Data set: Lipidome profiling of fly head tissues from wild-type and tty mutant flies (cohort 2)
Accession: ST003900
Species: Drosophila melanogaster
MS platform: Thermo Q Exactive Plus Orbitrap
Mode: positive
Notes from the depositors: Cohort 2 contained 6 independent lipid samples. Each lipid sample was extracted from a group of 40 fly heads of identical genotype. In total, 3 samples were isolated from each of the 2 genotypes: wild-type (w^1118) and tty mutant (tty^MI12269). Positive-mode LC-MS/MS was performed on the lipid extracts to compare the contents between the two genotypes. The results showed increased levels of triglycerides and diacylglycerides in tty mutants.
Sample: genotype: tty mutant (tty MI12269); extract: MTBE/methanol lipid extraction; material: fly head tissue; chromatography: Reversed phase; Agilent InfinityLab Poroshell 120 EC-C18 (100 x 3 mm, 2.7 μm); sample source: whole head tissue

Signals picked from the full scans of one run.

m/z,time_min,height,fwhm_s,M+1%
625.447,11.58,1.7e5,10,44
334.270,11.58,1.7e5,12,23
465.207,11.58,1.7e5,25,26
469.238,11.58,1.6e5,14,-
425.310,11.58,1.6e5,12,-
381.267,11.58,1.5e5,9,-
338.107,11.58,1.5e5,25,-
425.203,11.58,1.5e5,10,-
407.313,11.58,1.3e5,12,-
441.288,11.58,1.2e5,9,-
302.144,11.58,1.2e5,96,-
603.465,11.58,1.2e5,8,40
371.233,11.58,1.2e5,10,-
347.291,11.58,1.1e5,11,-
691.472,11.58,1.1e5,9,44
321.210,11.58,1.0e5,11,-
491.233,11.59,3.8e5,13,28
405.185,11.60,1.1e5,25,-
453.333,11.61,2.8e5,19,-
357.282,11.61,1.8e5,10,-
311.294,11.63,1.7e5,11,-
356.279,11.64,7.8e5,11,-
351.286,11.64,4.4e5,11,23
795.056,11.64,2.2e5,12,-
353.302,11.64,1.2e5,10,-
707.450,11.64,1.1e5,10,48
331.203,11.64,3.8e5,11,-
359.311,11.64,2.2e5,10,-
540.339,11.66,7.5e5,13,28
510.451,11.66,5.0e5,13,35
773.043,11.66,2.2e5,12,48
452.870,11.66,2.1e5,97,-
434.383,11.66,1.6e5,9,-
783.489,11.66,1.0e5,15,-
880.634,11.66,1.0e5,13,-
336.326,11.67,7.9e5,11,24
824.444,11.67,5.5e5,16,-
441.354,11.67,2.5e5,11,29
542.360,11.67,1.4e5,8,35
812.293,11.67,1.3e5,9,-
